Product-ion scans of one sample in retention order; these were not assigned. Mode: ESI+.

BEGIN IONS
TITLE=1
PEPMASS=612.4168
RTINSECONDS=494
87.0457 33
157.1094 26
283.2640 28
309.2837 36
612.4182 999
END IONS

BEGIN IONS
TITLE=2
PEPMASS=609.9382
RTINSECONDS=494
87.0450 189
115.0757 314
117.0937 216
233.1778 211
309.2791 999
END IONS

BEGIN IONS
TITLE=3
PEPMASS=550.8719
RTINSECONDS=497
87.0442 964
133.0851 149
223.0656 162
285.0093 206
309.2819 165
355.0707 252
390.8578 151
530.3502 999
530.8479 316
END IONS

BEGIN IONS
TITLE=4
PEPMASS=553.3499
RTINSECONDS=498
87.0456 89
133.0866 57
223.0660 98
299.0595 83
355.0739 96
356.0734 42
530.3456 77
550.6291 224
551.6404 117
553.3493 999
END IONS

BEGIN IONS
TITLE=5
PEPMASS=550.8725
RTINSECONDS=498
87.0447 999
203.1311 455
223.0656 455
280.8990 346
285.0091 333
299.0644 417
530.3416 805
END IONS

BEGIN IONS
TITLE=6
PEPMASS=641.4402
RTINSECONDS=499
73.0287 17
81.0320 16
87.0440 15
117.0916 42
175.1308 29
233.1762 29
313.1992 16
389.2580 17
639.4163 17
641.4400 999
END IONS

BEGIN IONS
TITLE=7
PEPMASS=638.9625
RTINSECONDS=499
117.0944 726
157.1051 482
175.1352 999
233.1803 572
255.1550 432
291.2171 606
390.8606 467
END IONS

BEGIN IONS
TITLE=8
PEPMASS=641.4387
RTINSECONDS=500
81.0331 25
89.0597 25
90.9772 18
117.0925 25
133.0868 18
175.1360 41
233.1777 23
641.4380 999
END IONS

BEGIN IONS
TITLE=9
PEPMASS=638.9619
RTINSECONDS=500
115.0782 582
117.0903 999
175.1353 601
226.9542 563
311.3013 379
389.2579 668
390.8593 810
END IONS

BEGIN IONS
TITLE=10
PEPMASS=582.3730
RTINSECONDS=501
87.0451 173
203.1296 20
252.8797 14
359.2092 19
399.2391 12
417.2497 17
475.2821 18
559.3711 63
559.8741 40
582.3718 999
END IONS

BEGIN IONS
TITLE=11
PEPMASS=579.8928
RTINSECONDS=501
87.0449 999
90.9763 62
203.1289 194
308.9074 71
341.1954 72
359.2032 81
475.2856 75
559.3577 251
559.8736 120
560.3736 69
END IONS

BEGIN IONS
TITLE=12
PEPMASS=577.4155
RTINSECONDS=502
87.0453 999
175.1333 68
203.1299 126
233.1780 60
341.2012 80
399.2377 52
417.2499 89
559.3646 62
575.4246 62
575.8627 52
END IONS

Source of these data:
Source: Mus musculus
MS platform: maXis
Preparation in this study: C18 reversed-phase UHPLC, Bruker maXis Impact QTOF, positive polarity LC-MS/MS.
Method: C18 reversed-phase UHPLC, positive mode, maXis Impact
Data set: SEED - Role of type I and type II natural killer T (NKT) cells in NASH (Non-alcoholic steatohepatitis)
